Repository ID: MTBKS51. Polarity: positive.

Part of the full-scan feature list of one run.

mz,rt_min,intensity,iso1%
146.165,0.70,2.4e2,13
114.989,0.71,1.7e2,-
225.989,0.71,1.6e2,-
110.002,0.72,7.7e2,-
223.988,0.72,4.5e2,-
111.012,0.72,3.2e2,-
182.963,0.72,3.1e2,-
198.940,0.72,3.0e2,21
112.008,0.72,2.7e2,8
128.021,0.72,2.2e2,-
125.988,0.72,1.7e2,-
224.991,0.72,1.6e2,-
640.867,0.72,1.6e2,42
114.102,0.74,2.9e2,-
131.129,0.74,3.1e2,-
116.071,0.75,2.1e2,-
320.861,0.76,8.2e2,-
1228.306,0.78,1.8e2,-
290.843,0.79,2.9e3,-
122.923,0.79,1.1e3,-
542.717,0.79,1.1e3,-
292.845,0.79,1.0e3,-
632.636,0.79,8.7e2,-
716.593,0.79,8.3e2,-
544.715,0.79,6.0e2,-
634.634,0.79,6.0e2,-
548.679,0.79,5.9e2,-
464.719,0.79,5.8e2,-
800.548,0.79,5.7e2,-
208.885,0.79,5.6e2,-
806.514,0.79,4.5e2,-
884.505,0.79,4.4e2,-
886.511,0.79,4.1e2,-
968.468,0.79,3.1e2,-
124.925,0.79,2.3e2,-
636.633,0.79,1.7e2,-
206.881,0.79,1.7e3,-
458.760,0.79,8.0e2,-
626.675,0.79,2.1e2,-
878.541,0.79,2.0e2,-
374.804,0.79,1.8e2,-
792.537,0.80,1.9e2,-
251.028,0.81,1.1e3,-
181.962,0.81,5.9e2,-
112.897,0.81,3.6e2,-
222.986,0.82,1.6e3,-
208.972,0.82,1.1e3,-
213.074,0.82,3.9e2,-
185.032,0.83,1.0e3,-
296.064,0.83,5.2e2,-
323.937,0.83,4.8e2,-
139.916,0.83,3.8e2,-
222.029,0.83,1.9e2,-
130.046,0.85,6.2e2,-
147.075,0.85,4.9e2,-
258.108,0.85,2.7e2,-
174.895,0.85,1.7e2,-
104.101,0.85,6.8e2,-
455.107,0.89,2.5e2,-
353.079,0.90,2.3e2,-
353.082,0.90,2.0e2,-
323.070,0.91,1.6e2,-
116.383,0.92,3.1e2,-
516.996,0.92,2.3e2,-
859.096,0.92,2.1e2,-
543.118,0.93,7.5e2,22
383.075,0.93,5.0e2,22
723.175,0.93,4.5e2,-
325.108,0.93,2.5e2,-
147.077,0.93,2.4e2,-
783.195,0.93,2.0e2,-
127.040,0.93,1.7e2,-
263.014,0.94,5.5e2,-
664.097,0.94,4.2e2,30
490.170,0.94,2.6e2,-
482.092,0.94,2.2e2,-
175.117,0.94,2.0e2,-
104.106,0.96,2.8e2,9
130.085,0.96,2.2e2,-
435.943,1.07,1.6e2,14
318.036,1.18,4.1e2,-
118.086,1.30,1.9e2,-
130.086,1.32,3.4e2,-
308.077,1.46,1.9e3,-
309.092,1.46,4.6e2,-
310.087,1.46,2.7e2,-
974.174,1.46,1.8e2,42
705.062,1.46,1.6e2,-
179.049,1.47,2.5e2,8
118.030,1.62,9.0e2,10
280.083,1.62,6.1e2,16
639.101,1.62,3.2e2,29
360.036,1.62,2.4e2,14
677.055,1.62,1.7e2,30
332.993,1.65,2.4e2,-
334.001,1.65,1.9e2,-
332.128,1.83,4.7e2,20
308.080,1.87,2.8e2,-
307.072,1.88,9.3e2,-
613.142,1.88,8.0e2,27
